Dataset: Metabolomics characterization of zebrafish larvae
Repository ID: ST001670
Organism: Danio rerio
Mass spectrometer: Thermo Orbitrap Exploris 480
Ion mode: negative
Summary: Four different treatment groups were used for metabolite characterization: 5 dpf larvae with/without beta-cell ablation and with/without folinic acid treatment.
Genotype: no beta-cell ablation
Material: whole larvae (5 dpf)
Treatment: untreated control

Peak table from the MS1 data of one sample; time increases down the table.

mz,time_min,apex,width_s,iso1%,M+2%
174.982,4.51,7.0e4,19,-,-
564.344,4.51,5.8e4,14,45,-
279.233,4.51,5.7e4,13,-,-
424.074,4.51,5.3e4,12,-,-
420.080,4.51,5.2e4,12,-,-
203.946,4.51,5.2e4,14,-,-
313.079,4.51,5.1e4,9,-,-
243.034,4.52,1.5e5,21,-,-
204.942,4.52,8.2e4,9,-,-
105.017,4.52,7.2e4,28,-,-
819.529,4.53,8.3e4,23,54,-
144.992,4.53,5.6e4,45,-,-
202.066,4.54,5.9e4,20,-,-
80.965,4.55,2.8e5,3,-,-
162.077,4.55,9.1e4,19,-,-
110.976,4.56,3.6e5,3,-,-
122.025,4.58,9.8e4,14,-,-
185.082,4.60,5.3e4,21,-,-
111.009,4.64,2.9e5,14,-,-
106.041,4.64,1.4e5,92,-,-
117.019,4.64,1.0e5,36,-,-
138.988,4.64,7.2e4,22,-,-
82.961,4.64,5.6e4,13,-,-
346.046,4.66,5.5e5,11,14,-
486.111,4.66,5.3e4,23,-,-
811.511,4.66,5.3e4,18,-,-
294.050,4.66,5.2e4,7,-,-
294.067,4.67,1.2e5,9,-,-
189.034,4.67,9.9e4,20,-,-
849.546,4.67,8.0e4,31,-,-
196.045,4.70,1.2e5,18,-,-
229.000,4.70,1.1e5,32,-,-
837.525,4.70,9.0e4,28,-,-
468.101,4.70,8.6e4,22,-,-
294.056,4.70,7.9e4,11,-,-
129.019,4.71,4.4e5,18,-,-
303.003,4.71,3.0e5,11,11,8
216.015,4.71,2.8e5,16,-,-
112.988,4.71,2.3e5,37,-,-
142.999,4.71,2.2e5,33,-,-
315.003,4.71,1.2e5,11,-,-
300.987,4.71,1.0e5,12,-,-
347.028,4.71,6.8e4,14,-,-
269.106,4.71,5.8e4,18,-,-
257.078,4.71,5.3e4,10,-,-
194.906,4.72,3.6e5,3,-,-
354.960,4.72,1.4e5,3,-,-
295.067,4.72,9.9e4,27,-,-
237.055,4.72,7.0e4,13,-,-
484.096,4.72,5.6e4,9,-,-
254.015,4.73,2.4e5,48,-,-
145.014,4.73,1.2e5,43,-,-
83.014,4.73,5.6e4,31,-,-
237.025,4.75,8.0e4,22,-,-
234.026,4.76,1.4e5,35,-,-
189.004,4.77,9.5e4,26,-,-
85.030,4.78,2.2e5,9,-,-
219.015,4.79,7.2e4,22,-,-
129.019,4.80,4.2e5,31,-,-
111.009,4.80,3.0e5,7,-,-
349.098,4.80,1.7e5,47,-,-
200.024,4.81,3.1e5,13,7,-
71.014,4.81,1.3e5,42,-,-
200.998,4.81,8.7e4,20,-,-
174.013,4.81,6.4e4,10,-,-
202.090,4.82,6.0e4,20,-,-
120.032,4.85,2.6e5,38,-,-
160.038,4.85,6.6e4,25,-,-
202.066,4.85,5.9e4,33,-,-
109.041,4.86,2.7e5,7,-,-
172.098,4.86,1.4e5,18,-,-
95.025,4.87,2.7e5,11,-,-
103.004,4.87,1.4e5,65,-,-
343.098,4.87,6.7e4,14,-,-
191.020,4.88,2.4e5,52,-,-
99.009,4.89,5.6e5,26,-,-
150.067,4.89,3.5e5,18,-,-
133.060,4.89,1.1e5,15,-,-
149.064,4.90,1.1e5,16,-,-
263.140,4.90,7.5e4,14,-,-
106.078,4.90,5.4e4,15,-,-
481.246,4.92,7.6e4,20,-,-
763.580,4.93,5.4e4,20,-,-
109.041,4.95,2.4e5,5,-,-
111.009,4.95,2.0e5,23,-,-
85.030,4.95,2.0e5,25,-,-
323.062,4.96,8.0e4,14,-,-
871.560,4.97,3.3e5,31,61,-
875.563,4.97,1.1e5,27,-,-
765.576,4.97,5.4e4,21,-,-
95.025,4.98,2.6e5,14,-,-
202.091,4.98,5.6e4,15,-,-
324.060,5.00,5.3e5,32,-,-
762.577,5.00,9.2e4,32,-,-
111.020,5.00,6.6e4,23,-,-
162.021,5.01,3.8e5,14,-,-
171.066,5.01,3.2e5,25,-,-
787.511,5.01,1.5e5,25,-,-
117.028,5.01,1.1e5,15,-,-
155.010,5.01,9.8e4,15,-,-
888.576,5.01,8.7e4,26,53,-
354.048,5.01,7.3e4,13,-,-
79.030,5.02,4.3e5,4,-,-
109.041,5.03,2.4e5,9,-,-
127.001,5.03,8.5e4,72,-,-
278.090,5.04,2.1e5,33,-,-
874.560,5.04,1.7e5,31,-,-
164.035,5.04,6.4e4,20,-,-
257.206,5.04,6.0e4,18,-,-
218.963,5.06,5.8e4,10,-,-
786.508,5.08,3.0e5,31,-,-
873.570,5.08,1.2e5,27,-,-
161.017,5.08,6.5e4,15,-,-
184.038,5.08,5.4e4,23,-,-
202.090,5.09,6.3e4,13,-,-
172.958,5.10,3.3e5,10,-,-
232.925,5.10,1.5e5,3,-,-
109.986,5.10,8.6e4,76,-,-
220.065,5.10,8.2e4,18,-,-
196.994,5.10,6.6e4,5,-,-
148.062,5.11,2.0e5,25,-,-
141.020,5.11,9.4e4,28,-,-
88.004,5.13,4.3e5,41,-,-
144.049,5.14,5.0e5,19,-,-
79.030,5.14,4.9e5,16,-,-
116.929,5.14,4.8e5,64,-,-
109.041,5.14,2.7e5,9,-,-
134.047,5.14,2.2e5,23,-,-
291.099,5.17,6.5e4,17,-,-
158.046,5.17,6.1e4,21,-,-
325.064,5.18,5.3e4,27,-,-
95.025,5.21,2.3e5,5,-,-
143.039,5.22,1.1e5,7,-,-
180.013,5.22,6.4e4,16,-,-
143.033,5.23,4.0e5,19,-,-
173.005,5.23,9.3e4,20,-,-
747.565,5.25,1.6e5,33,-,-
136.028,5.25,1.3e5,14,-,-
99.030,5.25,1.3e5,18,-,-
293.052,5.25,1.1e5,10,-,-
221.039,5.25,1.1e5,57,-,-
833.544,5.25,6.1e4,19,-,-
245.114,5.25,6.0e4,18,-,-
192.990,5.25,5.9e4,16,-,-
200.019,5.25,5.8e4,14,-,-
302.057,5.25,5.5e4,12,-,-
227.104,5.26,8.1e4,21,-,-
230.065,5.26,5.5e4,18,-,-
181.072,5.27,6.9e4,20,-,-
143.046,5.27,6.2e4,20,-,-
744.566,5.28,3.0e5,32,57,-
235.046,5.28,2.4e5,41,-,-
171.008,5.28,2.3e5,15,-,-
748.568,5.28,1.3e5,26,-,-
180.034,5.28,9.4e4,14,-,-
202.091,5.28,6.6e4,13,-,-
314.209,5.28,6.4e4,14,-,-
171.043,5.28,5.9e4,11,-,-
135.038,5.28,5.9e4,5,-,-
171.030,5.28,5.4e4,19,-,-
107.054,5.29,1.0e5,16,-,-
178.072,5.31,1.2e5,20,-,-
143.039,5.31,1.1e5,9,-,-
330.061,5.32,1.0e5,13,-,-
362.072,5.32,6.1e4,24,-,-
352.043,5.32,5.4e4,10,-,-
814.516,5.34,5.3e4,17,-,-
195.087,5.34,5.1e4,20,-,-
79.030,5.36,5.6e5,8,-,-
95.025,5.36,2.7e5,12,-,-
141.989,5.36,1.3e5,14,-,-
182.075,5.36,5.8e4,12,-,-
239.078,5.36,5.7e4,21,-,-
204.022,5.36,5.6e4,15,-,-
279.039,5.38,1.5e5,20,-,-
589.176,5.38,1.4e5,11,-,-
296.090,5.38,1.3e5,21,-,-
261.128,5.38,1.1e5,19,-,-
281.036,5.40,5.6e4,25,-,-
104.043,5.42,2.3e5,71,-,-
761.581,5.43,1.1e5,27,-,-
252.063,5.43,8.7e4,22,-,-
143.039,5.43,8.5e4,4,-,-
394.099,5.43,8.0e4,8,-,-
89.007,5.44,1.8e5,14,-,-
532.174,5.44,1.8e5,20,-,-
290.063,5.44,6.7e4,23,-,-
73.030,5.45,1.9e5,14,-,-
167.013,5.48,1.4e5,16,-,-
270.040,5.48,6.4e4,14,-,-
215.073,5.48,5.9e4,12,-,-
243.062,5.49,5.1e5,23,13,-
254.087,5.49,2.3e5,22,-,-
825.547,5.49,2.1e5,32,-,-
297.059,5.49,8.5e4,21,-,-
305.070,5.49,7.4e4,16,-,-
256.237,5.49,6.9e4,39,-,-
219.087,5.49,6.4e4,19,-,-
235.987,5.49,5.4e4,24,-,-
235.060,5.51,1.8e5,26,-,-
236.099,5.51,1.5e5,23,-,-
201.058,5.52,9.0e4,14,-,-
161.022,5.52,5.2e4,22,-,-
236.066,5.53,2.8e5,25,-,-
80.002,5.53,1.0e5,5,-,-
137.986,5.53,8.0e4,101,-,-
286.127,5.54,9.2e4,24,-,-
533.176,5.54,5.3e4,9,-,-
79.030,5.55,5.6e5,7,-,-
90.028,5.55,3.2e5,6,-,-
95.025,5.55,2.7e5,22,-,-
529.155,5.55,8.8e4,22,-,-
471.149,5.56,4.1e5,20,-,-
823.555,5.56,1.6e5,43,-,-
495.147,5.56,1.0e5,11,-,-
300.092,5.56,7.3e4,8,-,-
238.065,5.56,5.7e4,35,-,-
238.085,5.57,3.6e5,25,-,-
272.056,5.57,3.3e5,24,-,-
274.053,5.57,1.2e5,26,-,-
192.053,5.57,9.7e4,24,-,-
236.104,5.57,8.4e4,24,-,-
737.495,5.57,6.5e4,30,-,-
263.041,5.57,5.3e4,21,-,-
236.175,5.57,5.2e4,19,-,-
88.004,5.58,4.7e5,3,-,-
289.068,5.58,8.1e4,18,-,-
333.094,5.58,7.8e4,16,-,-
234.079,5.58,6.1e4,8,-,-
120.032,5.60,2.3e5,29,-,-
300.193,5.62,1.4e5,15,-,-
736.492,5.62,1.3e5,29,-,-
839.563,5.62,1.2e5,14,-,-
469.134,5.62,1.1e5,18,-,-
457.134,5.62,6.7e4,14,-,-
746.577,5.62,5.4e4,50,-,-
236.091,5.63,3.3e5,22,-,-
281.051,5.63,1.5e5,21,-,-
299.075,5.63,1.1e5,23,-,-
475.170,5.63,8.5e4,16,-,-
868.571,5.63,5.4e4,7,-,-
79.030,5.65,5.1e5,11,-,-
256.095,5.65,1.4e5,26,-,-
399.128,5.66,5.0e5,17,18,-
163.045,5.66,3.6e5,29,-,-
824.544,5.66,3.1e5,52,-,-
838.560,5.66,2.0e5,17,-,-
326.111,5.66,1.9e5,17,20,-
264.074,5.66,1.8e5,19,-,-
190.052,5.66,9.7e4,18,-,-
797.545,5.66,8.6e4,25,-,-
472.152,5.66,8.5e4,20,-,-
410.095,5.66,7.4e4,15,-,-
253.050,5.66,6.3e4,21,-,-
422.114,5.66,6.0e4,24,-,-
227.059,5.66,5.7e4,16,-,-
840.572,5.66,5.3e4,7,-,-
191.045,5.66,5.2e4,25,-,-
348.092,5.67,1.1e5,16,-,-
172.044,5.67,1.1e5,22,-,-
252.074,5.67,8.9e4,18,-,-
294.038,5.67,8.0e4,12,-,-
304.067,5.69,2.1e5,23,-,-
218.068,5.69,5.6e4,26,-,-
164.058,5.70,3.0e5,26,-,-
307.067,5.70,9.7e4,20,-,-
91.031,5.71,8.3e4,21,-,-
318.082,5.72,6.9e4,23,-,-
236.050,5.72,6.4e4,12,-,-
187.042,5.73,2.3e5,20,-,-
114.936,5.73,1.0e5,4,-,-
89.021,5.73,8.1e4,10,-,-
313.239,5.73,6.7e4,13,-,-
410.134,5.73,5.5e4,6,-,-
198.019,5.74,7.8e4,22,-,-
397.115,5.74,7.5e4,12,-,-
423.138,5.74,6.8e4,12,-,-
89.021,5.77,5.6e4,12,-,-
388.112,5.78,1.1e5,9,-,-
293.151,5.78,8.1e4,18,-,-
163.039,5.79,1.1e5,26,-,-
88.004,5.80,3.9e5,5,-,-
159.027,5.82,3.2e5,17,-,-
99.009,5.82,2.0e5,7,-,-
214.996,5.82,9.0e4,31,-,-
325.092,5.82,5.4e4,12,-,-
209.080,5.83,4.7e5,9,-,-
232.925,5.83,1.1e5,18,-,-
826.553,5.83,1.1e5,42,-,-
159.034,5.83,9.1e4,16,-,-
788.522,5.83,7.7e4,29,-,-
208.077,5.83,6.8e4,10,-,-
297.244,5.83,6.6e4,82,-,-
79.030,5.86,4.8e5,7,-,-
303.130,5.89,6.2e4,14,-,-
177.041,5.89,5.6e4,18,-,-
103.015,5.91,1.1e5,61,-,-
782.582,5.92,6.9e4,16,-,-
104.025,5.93,2.8e5,17,-,-
265.100,5.93,7.7e4,19,-,-
140.010,5.93,5.4e4,16,-,-
236.043,5.97,1.5e5,11,-,-
97.004,5.98,7.2e4,20,-,-
79.030,5.99,4.5e5,9,6,-
223.798,5.99,1.2e5,18,-,-
116.929,6.00,3.9e5,35,-,-
158.034,6.00,5.8e4,17,-,-
746.513,6.01,7.5e4,39,-,-
764.514,6.01,7.4e4,31,-,-
199.049,6.01,7.3e4,18,-,-
287.036,6.01,7.1e4,26,-,-
840.530,6.01,5.5e4,20,-,-
114.031,6.03,1.1e5,16,-,-
864.575,6.04,2.4e5,40,-,-
225.024,6.04,6.3e4,14,-,-
225.796,6.04,6.2e4,19,-,-
248.060,6.05,8.5e4,42,-,-
212.835,6.05,5.5e4,19,-,-
85.029,6.06,1.6e5,3,-,-
141.020,6.06,8.8e4,22,-,-
114.936,6.06,6.1e4,32,-,-
214.833,6.07,6.1e4,18,-,-
265.075,6.08,2.7e5,139,11,-
171.027,6.09,5.3e4,7,-,-
104.025,6.11,2.4e5,16,-,-
221.800,6.11,8.0e4,19,-,-
850.560,6.12,5.3e5,27,55,20
762.508,6.12,4.3e5,43,53,-
251.059,6.12,3.8e5,39,10,-
238.996,6.12,3.4e5,15,-,-
182.997,6.12,9.1e4,5,-,-
92.035,6.13,5.4e5,8,-,-
99.009,6.13,2.4e5,6,-,-
274.112,6.13,1.8e5,8,21,-
222.100,6.13,1.5e5,16,-,-
865.579,6.13,1.4e5,32,-,-
130.051,6.13,1.1e5,12,-,-
243.124,6.13,5.5e4,7,-,-
79.030,6.14,5.0e5,10,-,-
229.156,6.14,4.4e5,13,13,-
140.986,6.14,3.8e5,84,-,-
253.012,6.14,2.2e5,11,-,-
271.023,6.14,1.3e5,10,-,-
240.994,6.14,1.3e5,13,-,-
165.023,6.14,1.2e5,84,-,-
254.991,6.14,1.0e5,35,-,-
280.031,6.14,5.2e4,21,-,-
139.985,6.15,2.1e5,8,-,-
231.088,6.15,9.0e4,5,-,-
347.135,6.15,6.7e4,5,-,-
255.009,6.15,6.1e4,23,-,-
224.057,6.15,5.4e4,5,-,-
112.986,6.16,2.9e5,44,-,-
158.082,6.16,1.4e5,5,-,-
229.108,6.16,1.0e5,7,-,-
741.902,6.16,6.5e4,4,80,-
876.575,6.16,6.5e4,43,-,-
296.100,6.17,2.2e5,5,-,-
212.050,6.17,1.1e5,5,-,-
210.044,6.17,1.0e5,4,-,-
100.934,6.17,7.7e4,21,-,-
231.124,6.17,7.1e4,5,-,-
326.074,6.19,5.3e5,5,11,7
168.060,6.19,3.6e5,6,-,-
281.099,6.19,2.1e5,4,-,-
176.039,6.19,2.0e5,21,-,-
539.250,6.19,1.5e5,4,-,-
242.187,6.19,1.5e5,10,-,-
237.044,6.19,7.2e4,5,-,-
359.125,6.19,6.4e4,4,-,-
217.108,6.19,5.5e4,5,-,-
256.077,6.20,3.6e5,4,-,-
264.107,6.20,3.6e5,4,-,-
226.124,6.20,2.7e5,4,-,-
537.234,6.20,2.7e5,4,27,-
201.088,6.20,1.7e5,5,-,-
219.101,6.20,1.6e5,4,-,-
627.375,6.20,1.4e5,5,36,-
446.238,6.20,1.4e5,3,-,-
321.109,6.20,1.3e5,3,-,-
266.104,6.20,1.2e5,4,-,-
230.135,6.20,1.2e5,3,-,-
457.268,6.20,1.2e5,3,-,-
328.056,6.20,1.1e5,3,-,-
364.118,6.20,1.1e5,3,-,-
392.120,6.20,7.7e4,5,-,-
322.077,6.20,7.5e4,4,-,-
410.131,6.20,7.0e4,4,-,-
162.023,6.20,6.7e4,16,-,-
92.048,6.20,6.7e4,3,-,-
199.098,6.20,6.3e4,6,-,-
383.192,6.20,5.1e4,3,-,-
200.986,6.21,5.0e5,4,-,-
215.997,6.21,4.2e5,4,-,-
284.125,6.21,3.1e5,3,-,-
88.040,6.21,2.9e5,4,-,-
205.035,6.21,2.8e5,12,-,-
295.140,6.21,2.7e5,3,-,-
251.114,6.21,2.2e5,4,-,-
212.023,6.21,2.1e5,3,-,-
